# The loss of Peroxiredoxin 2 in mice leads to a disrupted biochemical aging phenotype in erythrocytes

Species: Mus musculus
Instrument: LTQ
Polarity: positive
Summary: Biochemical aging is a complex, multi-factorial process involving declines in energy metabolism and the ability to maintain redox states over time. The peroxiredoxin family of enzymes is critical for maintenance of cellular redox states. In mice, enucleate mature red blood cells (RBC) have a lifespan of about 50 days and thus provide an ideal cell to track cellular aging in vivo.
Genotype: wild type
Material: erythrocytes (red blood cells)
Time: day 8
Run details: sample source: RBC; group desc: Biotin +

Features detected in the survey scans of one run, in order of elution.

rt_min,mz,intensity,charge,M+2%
4.86,670.5,4.6e4,-,-
4.86,577.7,4.4e4,-,-
4.86,506.3,4.2e4,-,-
4.86,821.6,3.7e4,-,-
4.86,819.8,2.4e4,-,-
4.86,809.5,2.1e4,-,-
4.86,461.3,1.3e4,-,-
4.87,840.7,7.4e4,-,-
4.87,625.0,6.6e4,-,-
4.87,702.5,6.5e4,-,-
4.87,590.3,6.1e4,-,-
4.87,603.2,5.5e4,-,-
4.87,693.9,5.2e4,-,-
4.87,858.4,4.8e4,-,-
4.87,602.3,4.5e4,-,-
4.87,595.9,4.2e4,-,-
4.87,592.3,4.2e4,-,-
4.87,538.5,3.5e4,-,-
4.87,585.1,3.2e4,-,-
4.87,564.4,2.5e4,-,-
4.87,860.5,1.8e4,-,-
4.87,502.5,1.4e4,-,-
4.87,836.0,1.3e4,-,-
4.87,733.1,7.1e4,-,-
4.87,858.9,6.2e4,-,-
4.87,637.3,5.8e4,-,-
4.87,714.0,3.9e4,-,-
4.87,868.9,3.7e4,-,-
4.87,459.3,3.2e4,-,-
4.87,878.0,2.6e4,-,-
4.87,626.8,2.2e4,-,-
4.87,832.4,1.7e4,-,-
4.87,804.1,1.6e4,-,-
4.88,560.9,3.4e4,-,-
4.88,716.5,3.3e4,-,-
4.88,728.1,2.4e4,-,-
4.88,318.2,2.2e4,-,-
4.88,376.3,9.7e3,-,-
4.89,609.8,3.3e4,-,-
4.89,560.2,2.4e4,-,-
4.89,566.6,1.6e4,-,-
4.89,498.1,2.0e4,-,-
4.89,688.2,1.5e4,-,-
4.89,122.3,1.3e4,-,-
4.89,750.4,1.0e4,-,-
4.90,423.3,2.9e4,-,-
4.90,416.1,2.1e4,-,-
4.91,488.2,3.3e4,-,-
4.91,584.4,2.1e4,-,-
4.91,425.6,1.9e4,-,-
4.91,403.9,6.0e4,-,-
4.91,284.1,3.0e4,-,-
4.91,179.1,2.9e4,-,-
4.91,409.2,2.5e4,-,-
4.91,604.1,2.0e4,-,-
4.91,702.0,1.6e4,-,-
4.91,687.1,1.2e4,-,-
4.91,692.4,1.2e4,-,-
4.91,456.2,1.1e4,-,-
4.92,218.0,7.1e4,-,-
4.92,255.2,4.4e4,-,-
4.92,250.0,3.1e4,-,-
4.92,623.2,1.8e4,-,-
4.92,597.9,1.7e4,-,-
4.92,666.0,1.6e4,-,-
4.92,510.4,1.2e4,-,-
4.92,380.1,1.2e4,-,-
4.92,737.5,9.3e3,-,-
4.93,262.0,4.2e4,-,-
4.93,671.5,3.1e4,-,-
4.93,678.4,1.9e4,-,-
4.93,659.2,1.8e4,1,-
4.93,162.1,1.8e4,-,-
4.93,375.1,1.5e4,-,-
4.93,457.6,9.2e3,-,-
4.93,344.2,7.7e4,1,-
4.93,498.2,6.8e4,1,-
4.93,267.2,4.1e4,-,-
4.93,676.6,3.0e4,-,-
4.93,628.8,2.3e4,-,-
4.93,703.0,2.1e4,-,-
4.93,609.0,1.9e4,-,-
4.93,694.0,1.7e4,-,-
4.93,730.2,1.6e4,-,-
4.93,502.4,1.3e4,-,-
4.93,820.8,1.2e4,1,-
4.93,569.2,1.2e4,-,-
4.93,732.1,1.1e4,-,-
4.93,785.1,9.7e3,-,-
4.94,542.2,7.4e4,1,15
4.94,304.3,7.3e4,-,-
4.94,332.1,5.8e4,-,-
4.94,503.4,5.2e4,1,-
4.94,685.4,2.4e4,-,-
4.94,568.4,1.7e4,-,-
4.94,836.6,1.6e4,-,-
4.94,473.6,1.4e4,-,-
4.94,611.8,1.4e4,-,-
4.95,591.4,6.2e4,1,28
4.95,399.3,6.0e4,-,-
4.95,356.1,5.7e4,-,-
4.95,586.2,5.5e4,-,-
4.95,635.3,3.5e4,-,-
4.95,402.2,3.4e4,-,-
4.95,235.1,3.4e4,-,-
4.95,433.3,2.9e4,-,-
4.95,361.2,2.9e4,-,-
4.95,357.1,2.7e4,-,-
4.95,423.2,2.6e4,-,-
4.95,386.3,2.5e4,-,-
4.95,421.1,1.4e4,-,-
4.95,437.9,1.2e4,-,-
4.95,447.4,1.2e4,-,-
4.95,585.5,1.1e4,-,-
4.95,495.1,1.1e4,-,-
4.95,476.8,1.0e4,-,-
4.95,370.5,1.0e4,-,-
4.95,496.2,9.6e3,-,-
4.95,679.4,9.2e3,-,-
4.95,518.2,1.9e4,-,-
4.95,449.3,1.5e4,-,-
4.95,154.3,1.5e4,-,-
4.95,341.2,1.3e4,-,-
4.95,620.3,1.1e4,-,-
4.96,348.0,5.5e4,-,-
4.96,268.1,3.9e4,-,-
4.96,948.2,9.7e3,-,-
4.96,364.0,9.1e3,-,-
4.97,330.0,5.8e4,-,-
4.97,389.1,4.7e4,-,-
4.97,352.2,4.6e4,-,-
4.97,351.3,3.5e4,-,-
4.97,388.1,2.9e4,-,-
4.97,350.2,2.6e4,-,-
4.97,390.2,2.4e4,-,-
4.97,640.1,1.3e4,-,-
4.97,480.9,1.1e4,-,-
4.98,412.5,2.2e4,-,-
4.98,452.3,1.5e4,-,-
4.98,706.3,1.3e4,-,-
4.98,439.4,8.9e3,-,-
4.98,464.3,1.0e4,-,-
4.99,576.2,3.4e4,-,-
4.99,617.3,1.2e4,-,-
4.99,529.5,1.2e4,-,-
4.99,472.7,1.0e4,-,-
4.99,540.2,9.4e3,-,-
5.00,505.4,2.9e4,-,-
5.00,525.1,1.9e4,-,-
5.00,523.0,1.6e4,-,-
5.00,638.5,1.3e4,-,-
5.00,812.5,1.2e4,-,-
5.00,694.8,1.1e4,-,-
5.00,522.1,1.0e4,-,-
5.00,311.1,4.9e4,-,-
5.00,411.2,4.1e4,-,-
5.00,327.2,3.7e4,-,-
5.00,328.0,3.5e4,-,-
5.00,500.2,1.8e4,-,-
5.00,676.4,1.7e4,-,-
5.00,126.2,9.5e3,-,-
5.01,463.9,6.9e4,-,-
5.01,464.9,5.6e4,-,-
5.01,447.3,3.0e4,-,-
5.01,465.9,2.9e4,-,-
5.01,141.2,1.9e4,-,-
5.01,513.4,1.9e4,-,-
5.01,462.9,1.6e4,-,-
5.01,122.3,1.2e4,-,-
5.01,551.3,1.1e4,-,-
5.01,468.0,1.1e4,-,-
5.02,432.2,3.0e4,-,-
5.02,517.4,2.4e4,-,-
5.02,469.6,1.7e4,-,-
5.02,353.2,1.6e4,-,-
5.02,562.5,1.3e4,-,-
5.02,156.2,1.3e4,-,-
5.02,742.5,9.7e3,1,-
5.03,165.0,6.8e4,-,-
5.03,244.1,3.7e4,-,-
5.03,113.2,1.8e4,-,-
5.03,461.2,1.4e4,-,-
5.03,603.2,1.4e4,-,-
5.03,365.2,1.2e4,-,-
5.03,458.2,2.4e4,-,-
5.03,101.2,1.8e4,-,-
5.03,672.2,1.3e4,-,-
5.03,609.2,1.1e4,-,-
5.04,243.1,5.5e4,-,-
5.04,333.3,4.8e4,-,-
5.04,526.3,2.0e4,-,-
5.04,835.1,1.9e4,-,-
5.04,570.4,1.7e4,-,-
5.05,372.3,7.0e4,-,-
5.05,690.3,6.3e4,1,17
5.05,316.2,4.2e4,-,-
5.05,373.3,4.0e4,-,-
5.05,435.7,3.4e4,-,-
5.05,416.5,1.6e4,-,-
5.05,714.5,1.6e4,-,-
5.05,715.5,1.4e4,-,-
5.05,326.4,6.4e4,-,-
5.05,600.3,5.3e4,1,-
5.05,556.2,4.4e4,1,-
5.05,649.4,4.4e4,1,-
5.05,192.1,2.0e4,-,-
5.05,694.5,1.2e4,-,-
5.05,142.2,1.1e4,-,-
5.05,804.6,9.2e3,-,-
5.06,605.4,7.6e4,1,-
5.06,418.4,7.3e4,-,-
5.06,561.4,5.5e4,1,-
5.06,214.2,4.8e4,-,-
5.06,644.1,3.6e4,-,-
5.06,835.9,3.2e4,-,-
5.06,281.2,3.0e4,-,-
5.06,607.4,2.8e4,-,-
5.06,323.2,2.7e4,-,-
5.06,398.2,2.4e4,-,-
5.06,662.6,2.0e4,-,-
5.06,828.5,2.0e4,-,-
5.06,527.1,1.5e4,-,-
5.06,565.6,1.5e4,-,-
5.06,685.0,1.4e4,-,-
5.06,638.1,1.3e4,-,-
5.06,660.2,1.2e4,-,-
5.06,508.4,1.2e4,-,-
5.06,657.3,1.1e4,-,-
5.06,593.6,1.1e4,-,-
5.06,670.8,1.1e4,-,-
5.06,802.3,9.5e3,-,-
5.07,285.2,5.1e4,-,-
5.07,686.3,3.7e4,-,-
5.07,605.5,3.3e4,-,-
5.07,834.7,3.1e4,-,-
5.07,546.3,2.2e4,-,-
5.07,623.4,1.7e4,-,-
5.07,717.8,1.6e4,-,-
5.07,625.7,1.4e4,-,-
5.07,702.1,1.3e4,-,-
5.07,740.2,1.2e4,-,-
5.07,590.4,9.6e3,-,-
5.07,454.0,6.1e4,-,-
5.07,284.3,4.7e4,-,-
5.07,299.2,4.4e4,-,-
5.07,219.2,3.4e4,-,-
5.07,414.4,3.2e4,-,-
5.07,523.3,1.5e4,-,-
5.07,509.4,1.2e4,-,-
5.08,237.1,7.6e4,-,-
5.08,294.0,4.4e4,-,-
5.08,241.1,2.7e4,-,-
5.08,238.2,2.3e4,-,-
5.08,719.7,1.8e4,-,-
5.08,378.1,1.7e4,-,-
5.08,580.5,1.3e4,-,-
5.08,578.3,1.3e4,-,-
5.08,468.3,1.2e4,-,-
5.08,724.3,9.9e3,-,-
5.08,633.3,9.6e3,-,-
5.09,424.3,4.7e4,-,-
5.09,448.2,3.8e4,-,-
5.09,379.2,2.2e4,-,-
5.09,494.4,1.3e4,-,-
5.09,125.2,1.1e4,-,-
5.09,582.3,1.0e4,-,-
5.09,149.1,7.2e4,-,-
5.09,460.1,6.5e4,-,-
5.09,528.1,5.6e4,-,-
5.09,436.1,4.1e4,-,-
5.09,563.4,3.2e4,1,-
5.09,515.2,2.3e4,-,-
5.09,774.5,2.0e4,-,-
5.09,837.0,1.9e4,-,-
5.09,499.2,1.7e4,-,-
5.09,530.3,1.4e4,-,-
5.09,667.5,1.1e4,-,-
5.10,853.7,4.7e4,-,-
5.10,586.2,4.3e4,-,-
5.10,558.3,3.9e4,-,-
5.10,830.6,3.4e4,1,-
5.10,403.3,2.5e4,-,-
5.10,815.3,2.3e4,-,-
5.10,829.7,2.1e4,-,-
5.10,524.3,1.7e4,-,-
5.10,680.2,1.3e4,-,-
5.10,779.5,1.1e4,-,-
5.11,411.9,4.4e4,-,-
5.11,455.1,2.2e4,-,-
5.11,813.5,2.1e4,-,-
5.11,490.2,1.7e4,-,-
5.11,502.1,1.5e4,-,-
5.11,790.7,1.1e4,-,-
5.11,572.3,1.1e4,-,-
5.11,422.2,7.9e4,-,-
5.11,330.1,7.4e4,-,-
5.11,335.3,3.4e4,-,-
5.11,461.2,2.9e4,-,-
5.11,393.2,2.8e4,-,-
5.11,553.0,2.6e4,-,-
5.11,222.2,2.3e4,-,-
5.11,704.4,2.2e4,1,-
5.11,617.7,2.0e4,-,-
5.11,341.3,2.0e4,-,-
5.11,144.2,1.2e4,-,-
5.11,816.8,1.2e4,-,-
5.11,693.3,1.1e4,-,-
5.11,646.6,1.1e4,-,-
5.11,463.3,1.0e4,-,-
5.12,415.3,7.4e4,-,-
5.12,423.3,6.8e4,-,-
5.12,399.2,6.1e4,-,-
5.12,309.4,4.4e4,-,-
5.12,160.4,2.8e4,-,-
5.12,312.3,2.7e4,-,-
5.12,337.1,2.4e4,-,-
5.12,588.2,2.4e4,-,-
5.12,833.7,2.4e4,-,-
5.12,707.5,2.3e4,-,-
5.12,470.2,2.0e4,-,-
5.12,559.4,1.4e4,-,-
5.12,752.1,9.4e3,-,-
5.13,358.3,6.2e4,-,-
5.13,658.2,3.4e4,1,-
5.13,450.2,2.4e4,-,-
5.13,706.3,1.1e4,-,-
5.13,858.8,5.5e4,-,-
5.13,620.5,2.3e4,-,-
5.13,664.5,2.0e4,-,-
5.13,638.7,1.9e4,-,-
5.13,371.2,1.8e4,-,-
5.13,340.3,1.8e4,-,-
5.13,492.1,1.4e4,-,-
5.13,775.3,1.3e4,-,-
5.13,602.2,1.2e4,-,-
5.14,660.8,5.7e4,1,-
5.14,304.0,4.0e4,-,-
5.14,679.4,4.0e4,-,-
5.14,533.1,4.0e4,1,-
5.14,305.1,3.8e4,-,-
5.14,748.3,3.7e4,-,-
5.14,331.1,3.5e4,-,-
5.14,221.1,3.3e4,-,-
5.14,333.2,3.3e4,-,-
5.14,619.3,3.0e4,-,-
5.14,614.1,2.8e4,-,-
5.14,610.3,2.3e4,-,-
5.14,825.3,2.3e4,-,-
5.14,611.0,2.2e4,-,-
5.14,495.2,1.8e4,-,-
5.14,673.2,1.7e4,-,-
5.14,798.7,1.7e4,-,-
5.14,516.2,1.7e4,-,-
5.14,457.2,1.6e4,-,-
5.14,551.1,1.5e4,-,-
5.14,681.1,1.5e4,-,-
5.14,642.4,1.3e4,-,-
5.15,367.3,7.9e4,-,-
5.15,306.0,5.8e4,-,-
5.15,258.1,5.2e4,-,-
5.15,388.2,3.4e4,-,-
5.15,343.3,3.2e4,-,-
5.15,521.2,2.6e4,-,-
5.15,406.1,2.5e4,-,-
5.15,617.4,2.4e4,-,-
5.15,365.2,2.3e4,-,-
5.15,444.4,2.2e4,-,-
5.15,686.9,2.1e4,-,-
5.15,580.2,1.8e4,-,-
5.15,467.1,1.4e4,-,-
5.15,570.7,1.4e4,-,-
5.15,804.5,1.2e4,-,-
5.15,736.4,1.2e4,-,-
5.15,418.4,6.7e4,-,-
5.15,387.2,6.6e4,-,-
5.15,750.2,6.5e4,-,-
5.15,409.2,5.7e4,-,-
5.15,276.0,5.5e4,-,-
5.15,364.1,5.0e4,-,-
5.15,328.1,3.5e4,-,-
5.15,498.2,3.3e4,-,-
5.15,718.4,2.8e4,1,-
5.15,482.0,2.6e4,-,-
5.15,526.1,2.4e4,1,-
5.15,366.2,2.3e4,-,-
5.15,465.1,2.2e4,-,-
5.15,471.3,1.9e4,-,-
5.15,508.7,1.8e4,-,-
5.15,639.4,1.6e4,-,-
5.15,636.5,1.5e4,-,-
5.15,483.3,1.4e4,-,-
5.15,677.0,1.3e4,-,-
5.15,652.3,1.1e4,-,-
5.16,700.8,7.7e4,-,-
5.16,535.7,7.3e4,-,-
5.16,391.1,6.8e4,-,-
5.16,320.2,5.8e4,-,-
5.16,403.4,5.7e4,-,-
5.16,404.4,5.5e4,-,-
5.16,287.6,5.3e4,-,-
